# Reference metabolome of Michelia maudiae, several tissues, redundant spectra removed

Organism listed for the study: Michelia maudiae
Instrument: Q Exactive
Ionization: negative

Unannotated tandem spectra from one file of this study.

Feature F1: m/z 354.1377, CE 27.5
316.1648 100
171.1026 21
164.0433 47
163.0397 66
150.0636 53
149.0601 53
145.0289 23
120.0528 24
119.0495 60
59.0126 88

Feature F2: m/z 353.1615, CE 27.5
191.0559 11
161.0451 5
152.9953 25
150.0637 4
149.0603 68
101.0235 4
85.0284 5
78.9579 12
71.0127 9
59.0126 100

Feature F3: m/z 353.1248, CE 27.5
311.1142 5
150.0636 5
149.0602 100

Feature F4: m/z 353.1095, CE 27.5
191.0558 100
179.0345 21
173.0451 78
135.0445 24
111.0443 17
93.0336 39
89.0233 15
73.0283 14
71.0127 15
59.0126 18

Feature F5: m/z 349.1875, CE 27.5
349.1874 57
179.0560 10
161.0450 14
119.0341 24
113.0235 24
101.0235 38
89.0234 54
85.0285 19
71.0127 71
59.0126 100

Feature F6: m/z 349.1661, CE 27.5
349.1659 100
179.0347 28
162.0274 5
161.0239 96
136.0480 4
135.0445 89
134.0376 4
133.0288 34
59.0127 5

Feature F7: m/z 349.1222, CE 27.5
314.1485 14
313.1453 100
161.0239 34
133.0287 5

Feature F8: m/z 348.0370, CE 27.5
285.0413 10
180.0381 4
179.0345 11
162.0272 9
161.0240 27
136.0478 7
135.0445 19
133.0288 8
61.9872 100

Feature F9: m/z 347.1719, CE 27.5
347.1719 100
161.0451 26
119.0342 18
113.0235 32
101.0235 59
89.0234 40
87.0441 36
85.0284 24
71.0127 83
59.0126 67

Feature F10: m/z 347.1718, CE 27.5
347.1721 62
179.0556 8
161.0450 7
119.0343 22
113.0236 20
101.0235 30
89.0234 51
85.0285 14
71.0127 58
59.0127 100

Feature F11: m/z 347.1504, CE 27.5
347.1506 100
179.0347 23
162.0275 3
161.0239 56
137.0237 3
135.0445 40
134.0371 5
133.0288 18
117.0338 4
107.0495 4

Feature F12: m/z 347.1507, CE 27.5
347.1505 100
179.0346 22
162.0274 2
161.0239 42
137.0237 3
135.0445 41
134.0368 5
133.0288 10
97.0649 3
85.0284 2

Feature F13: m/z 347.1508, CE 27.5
347.1506 100
185.1181 5
179.0346 18
161.0239 72
137.0237 4
135.0445 24
134.0372 5
133.0289 16
127.0758 4
57.0334 3

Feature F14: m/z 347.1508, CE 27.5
347.1508 100
185.1183 3
179.0347 46
162.0271 3
161.0239 68
136.0477 4
135.0445 66
134.0372 3
133.0289 18
73.0284 11

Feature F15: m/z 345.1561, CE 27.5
345.1561 100
165.0915 67
161.0450 9
119.0341 17
113.0236 22
101.0234 27
89.0233 42
85.0284 11
71.0127 43
59.0126 60

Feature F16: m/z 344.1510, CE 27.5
344.1520 14
198.1215 7
197.1181 95
171.1386 24
154.1314 6
153.1279 100
151.1122 22
118.0291 12
60.9919 26

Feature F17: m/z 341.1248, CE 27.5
180.0744 5
179.0709 100
121.0287 26
57.0334 27

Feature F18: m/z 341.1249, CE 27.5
299.1145 30
179.0707 49
179.0348 49
135.0445 43
119.0494 47
101.0235 55
89.0234 35
73.0284 37
71.0127 50
59.0126 100

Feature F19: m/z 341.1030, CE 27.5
341.1056 13
164.0430 5
163.0396 71
145.0289 10
120.0530 5
119.0494 100
117.0337 4
89.0234 9
71.0126 7
59.0126 11

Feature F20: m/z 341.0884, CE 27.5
341.0882 15
180.0381 4
179.0346 100
135.0445 66

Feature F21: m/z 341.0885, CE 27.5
341.0894 13
180.0746 5
180.0381 4
179.0709 100
179.0348 78
161.0240 4
135.0445 80
121.0287 25
59.0127 5
57.0334 27

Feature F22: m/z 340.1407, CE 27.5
277.1456 6
61.9872 100

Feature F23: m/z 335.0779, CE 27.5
335.0779 4
179.0345 30
161.0238 16
136.0479 5
135.0444 100
134.0367 7
133.0288 10
93.0335 12

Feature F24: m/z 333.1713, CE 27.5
333.1694 91
163.0399 36
162.0275 6
161.0238 7
146.0323 5
145.0289 100
119.0495 95
117.0338 30
73.0284 4

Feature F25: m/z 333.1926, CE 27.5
333.1925 77
187.1337 43
119.0342 11
103.0392 24
101.0235 23
89.0234 25
85.0285 22
73.0284 19
71.0127 30
59.0126 100

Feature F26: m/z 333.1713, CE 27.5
333.1708 67
163.0396 30
146.0322 5
145.0289 100
119.0495 74
117.0338 30

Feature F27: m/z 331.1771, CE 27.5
331.1776 62
161.0450 60
113.0236 42
101.0235 92
89.0234 22
85.0284 44
83.0128 16
73.0284 34
71.0127 100
59.0126 61

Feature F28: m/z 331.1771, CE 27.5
331.1785 68
271.0254 33
161.0450 100
113.0236 29
101.0235 77
89.0234 35
85.0284 30
73.0284 56
71.0127 94
59.0126 67

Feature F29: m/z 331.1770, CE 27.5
331.1777 82
161.0450 100
119.0342 22
113.0236 14
101.0235 58
89.0234 29
85.0285 17
73.0284 65
71.0127 65
59.0126 69

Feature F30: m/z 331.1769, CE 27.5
331.1780 80
161.0451 100
119.0342 21
113.0237 9
101.0235 51
89.0234 23
85.0285 11
73.0284 72
71.0127 53
59.0127 71

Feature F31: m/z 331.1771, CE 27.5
331.1785 68
271.0254 33
161.0450 100
113.0236 29
101.0235 77
89.0234 35
85.0284 30
73.0284 56
71.0127 94
59.0126 67

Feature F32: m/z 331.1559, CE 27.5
331.1557 100
179.0349 2
163.0396 27
161.0238 8
145.0289 35
135.0445 4
133.0287 3
121.0286 3
119.0494 41
117.0338 10

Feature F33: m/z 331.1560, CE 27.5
331.1556 100
163.0396 30
161.0238 7
145.0289 41
135.0444 3
133.0287 3
121.0289 4
119.0495 47
117.0338 11
97.0649 2

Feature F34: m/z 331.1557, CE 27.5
331.1557 100
179.0347 2
163.0396 24
161.0239 7
145.0289 37
135.0446 4
133.0289 3
121.0287 3
119.0495 39
117.0338 10

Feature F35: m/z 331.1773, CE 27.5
331.1784 79
161.0451 100
119.0342 33
113.0236 9
101.0235 59
89.0234 30
85.0285 12
73.0284 72
71.0127 62
59.0127 77

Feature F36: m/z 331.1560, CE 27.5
331.1557 100
163.0396 26
145.0289 43
121.0287 4
119.0495 42
117.0337 13

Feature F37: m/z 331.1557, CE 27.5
331.1556 100
163.0397 11
161.0239 10
146.0323 4
145.0289 91
133.0289 4
119.0495 20
117.0337 19

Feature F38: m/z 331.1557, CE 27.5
331.1557 100
163.0396 19
161.0243 2
145.0289 27
121.0287 1
119.0494 34
117.0338 9
97.0651 2
85.0285 2

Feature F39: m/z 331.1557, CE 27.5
331.1557 100
179.0347 6
163.0396 17
161.0237 7
145.0289 33
135.0446 9
133.0287 2
121.0286 2
119.0494 32
117.0337 9

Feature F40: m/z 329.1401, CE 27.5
329.1403 100
179.0347 18
162.0271 2
161.0240 43
145.0289 4
137.0239 2
135.0445 22
134.0369 4
133.0289 13

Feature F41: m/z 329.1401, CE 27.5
329.1400 87
163.0396 21
146.0322 5
145.0289 100
119.0494 18
117.0337 23
83.0491 4
57.0334 8

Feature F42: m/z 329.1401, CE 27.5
329.1401 100
179.0346 23
178.0264 1
161.0239 34
145.0287 2
137.0236 3
136.0479 1
135.0445 34
134.0368 5
133.0288 11

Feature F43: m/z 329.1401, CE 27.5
329.1401 100
285.1503 35
258.1252 3
178.0269 4
161.0239 52
145.0288 3
137.0238 10
135.0450 3
134.0370 7
133.0288 19

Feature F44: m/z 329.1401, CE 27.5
329.1401 100
285.1501 7
179.0347 7
163.0397 4
161.0239 48
145.0289 38
135.0446 9
133.0288 14
119.0495 9
117.0337 10

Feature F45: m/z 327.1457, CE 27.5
327.1455 57
165.0916 36
161.0451 41
113.0236 42
101.0235 59
89.0234 23
85.0284 42
73.0284 27
71.0127 100
59.0126 50

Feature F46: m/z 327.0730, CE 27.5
205.0354 18
161.0450 86
143.0343 18
121.0287 25
99.0442 53
85.0284 14
84.0206 100
75.0077 10
72.9919 21
71.0127 6

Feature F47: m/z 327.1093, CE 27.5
327.1094 82
165.0553 16
147.0446 100
119.0344 8
113.0235 8
101.0235 13
89.0234 16
72.9920 4
71.0127 21
59.0127 35

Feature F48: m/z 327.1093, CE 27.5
327.1097 5
165.0552 100
147.0446 50
129.0339 7
119.0496 5
71.0127 5
59.0126 5

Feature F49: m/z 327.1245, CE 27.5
327.1245 100
283.1349 14
203.0348 8
175.0396 7
163.0396 21
147.0447 8
145.0289 86
139.0757 9
119.0495 32
117.0338 26

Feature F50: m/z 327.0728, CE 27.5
205.0352 14
173.0087 5
161.0450 54
143.0343 18
121.0288 18
99.0442 46
85.0285 6
84.0206 100
75.0077 7
72.9920 13

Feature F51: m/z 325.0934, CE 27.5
325.0942 7
163.0395 14
146.0323 5
145.0289 100
119.0495 5
117.0338 21
59.0126 7

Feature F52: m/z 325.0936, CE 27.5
120.0527 5
119.0494 100
101.0387 6

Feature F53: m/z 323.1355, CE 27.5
323.1353 100
119.0342 24
113.0235 21
101.0235 37
95.0129 4
89.0234 49
85.0283 9
72.9919 4
71.0127 49
59.0126 87

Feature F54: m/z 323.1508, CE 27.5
323.1510 26
261.1503 36
125.0238 40
124.0159 100
107.0129 9
97.0286 9
95.0128 12
81.0334 8
79.0179 12
59.0127 50

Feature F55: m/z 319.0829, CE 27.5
319.0829 22
163.0396 100
155.0344 24
145.0289 19
137.0238 25
119.0495 89
117.0336 5
111.0443 12
93.0336 32
83.0492 5

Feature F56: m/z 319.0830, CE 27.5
319.0831 20
163.0396 100
155.0345 25
145.0290 22
137.0238 29
119.0495 98
117.0338 7
111.0443 14
93.0336 35
83.0492 5

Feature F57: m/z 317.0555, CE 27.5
317.0554 100
225.0074 10
164.9858 6
152.9858 3
148.9909 3
96.9592 4
94.9798 8
80.9641 36
79.9562 5
71.0127 4

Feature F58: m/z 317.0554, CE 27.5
317.0554 100
225.0076 12
164.9858 8
152.9858 5
148.9908 4
96.9591 5
94.9798 9
80.9641 39
79.9562 5
71.0126 5

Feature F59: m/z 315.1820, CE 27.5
161.0451 100
145.0289 21
119.0493 11
119.0344 14
101.0235 49
89.0234 14
85.0285 12
73.0284 84
71.0127 52
59.0127 68

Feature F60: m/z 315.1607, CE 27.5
315.1608 100
179.0347 15
178.0267 12
161.0239 18
139.0395 8
137.0238 25
135.0447 11
134.0367 28
133.0288 17
121.0287 4
